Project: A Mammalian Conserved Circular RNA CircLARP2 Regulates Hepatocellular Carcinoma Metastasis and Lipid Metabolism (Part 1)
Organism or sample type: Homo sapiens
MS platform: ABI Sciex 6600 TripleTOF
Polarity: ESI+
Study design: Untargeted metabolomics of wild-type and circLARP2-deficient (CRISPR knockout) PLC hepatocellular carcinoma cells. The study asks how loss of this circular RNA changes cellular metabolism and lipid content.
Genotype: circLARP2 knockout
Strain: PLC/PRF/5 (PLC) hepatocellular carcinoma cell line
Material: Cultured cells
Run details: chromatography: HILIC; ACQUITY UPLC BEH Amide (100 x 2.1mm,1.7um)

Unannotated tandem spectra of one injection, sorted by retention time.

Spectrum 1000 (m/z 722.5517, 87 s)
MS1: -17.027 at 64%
#Ion m/z	norm. int.
722.4921	201
722.5450	1000
722.6168	201

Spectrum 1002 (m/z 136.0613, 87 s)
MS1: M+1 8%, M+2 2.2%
#Ion m/z	norm. int.
65.0152	333
65.0469	333
67.0316	667
77.0404	333
91.0535	1000
92.0202	667
92.0323	667
92.0499	333
94.0383	333
107.0452	333
109.0111	667
119.0306	667
119.0398	1000
120.0815	333
121.0861	333

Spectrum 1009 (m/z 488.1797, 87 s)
#Ion m/z	norm. int.
262.0875	500
356.1353	1000
356.1645	500

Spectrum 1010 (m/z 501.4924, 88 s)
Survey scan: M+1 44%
#Ion m/z	norm. int.
256.2465	1000
256.2668	1000

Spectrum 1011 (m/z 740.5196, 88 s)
#Ion m/z	norm. int.
599.4667	500
599.5012	500
740.5104	1000

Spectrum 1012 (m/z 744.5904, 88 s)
#Ion m/z	norm. int.
184.0798	1000
603.5438	508
740.5067	102
744.5963	968

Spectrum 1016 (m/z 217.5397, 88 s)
#Ion m/z	norm. int.
55.0537	1000
68.0489	500
111.0392	1000
111.0496	500
130.0667	500
145.0711	500
155.0590	500
174.0728	500

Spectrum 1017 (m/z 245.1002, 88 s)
#Ion m/z	norm. int.
56.0476	500
82.0707	500
84.0828	500
87.0424	1000
113.0427	500
131.0638	1000
147.1177	500
157.0726	500
174.0969	500
213.0947	500

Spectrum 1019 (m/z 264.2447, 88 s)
#Ion m/z	norm. int.
88.0707	1000
89.0718	500
200.1984	1000
202.2056	1000
202.2116	500

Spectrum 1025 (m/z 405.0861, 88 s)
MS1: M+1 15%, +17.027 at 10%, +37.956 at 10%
#Ion m/z	norm. int.
88.0694	1000

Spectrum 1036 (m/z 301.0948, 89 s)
#Ion m/z	norm. int.
45.0359	224
89.0559	336
90.0626	224
130.0634	112
136.0590	1000
137.0607	224
168.1086	112
169.1158	224

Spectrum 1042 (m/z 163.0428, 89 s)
#Ion m/z	norm. int.
45.0312	667
57.0685	333
77.0391	667
80.0491	333
91.0549	667
106.0661	333
117.0519	667
130.0635	1000
132.0777	333
135.0512	667
